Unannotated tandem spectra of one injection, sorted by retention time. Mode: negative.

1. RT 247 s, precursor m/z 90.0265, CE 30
- dominant (> 40 %): 90.0265
- minor (≤ 10 %): 72.0159

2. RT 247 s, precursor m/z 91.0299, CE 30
- dominant (> 40 %): 91.0297
- minor (≤ 10 %): 50.0025, 73.0193, 89.0143

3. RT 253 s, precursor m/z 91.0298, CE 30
- dominant (> 40 %): 91.0297
- minor (≤ 10 %): 50.0023, 73.0192, 89.0141

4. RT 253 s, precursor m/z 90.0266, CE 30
- dominant (> 40 %): 90.0265
- intermediate (10–40 %): 58.2058

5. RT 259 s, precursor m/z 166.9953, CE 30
- dominant (> 40 %): 75.0350, 88.0392
- intermediate (10–40 %): 73.0282, 86.9688, 87.0075, 125.0119
- minor (≤ 10 %): 59.0126, 72.0160, 74.0317, 87.0439

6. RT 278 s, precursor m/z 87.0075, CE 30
- dominant (> 40 %): 59.0126, 71.0125, 71.7806, 87.0074
- intermediate (10–40 %): 51.2502, 59.5169, 66.1960, 84.1642

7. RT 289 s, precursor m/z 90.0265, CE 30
- dominant (> 40 %): 90.0266
- minor (≤ 10 %): 53.0119, 71.9715

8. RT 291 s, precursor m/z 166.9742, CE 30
- dominant (> 40 %): 78.9578
- minor (≤ 10 %): 78.9805, 166.9737

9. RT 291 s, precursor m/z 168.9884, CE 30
- dominant (> 40 %): 78.9578
- minor (≤ 10 %): 78.9352, 168.9892

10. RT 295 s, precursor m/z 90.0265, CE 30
- dominant (> 40 %): 90.0267
- minor (≤ 10 %): 71.8805

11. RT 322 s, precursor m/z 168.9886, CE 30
- dominant (> 40 %): 168.9888
- intermediate (10–40 %): 78.9579
- minor (≤ 10 %): 57.0336, 59.0125, 77.0143, 96.9688, 125.0961, 127.0502, 150.9697, 150.9883

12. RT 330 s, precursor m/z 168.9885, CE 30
- dominant (> 40 %): 168.9889
- intermediate (10–40 %): 78.9578
- minor (≤ 10 %): 71.0125, 77.0142, 96.9683, 97.0649, 125.0598, 125.0964, 127.0506, 150.9682

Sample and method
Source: Homo sapiens
Mass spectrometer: Thermo Q Exactive Plus Orbitrap
Method: HILIC amide, negative mode, 1,2-13C-glucose labelling
Genotype: wild type
Strain: H441
Treatment: vehicle (DMSO)
Material: cultured cells
Run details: cell type: WT
Dataset: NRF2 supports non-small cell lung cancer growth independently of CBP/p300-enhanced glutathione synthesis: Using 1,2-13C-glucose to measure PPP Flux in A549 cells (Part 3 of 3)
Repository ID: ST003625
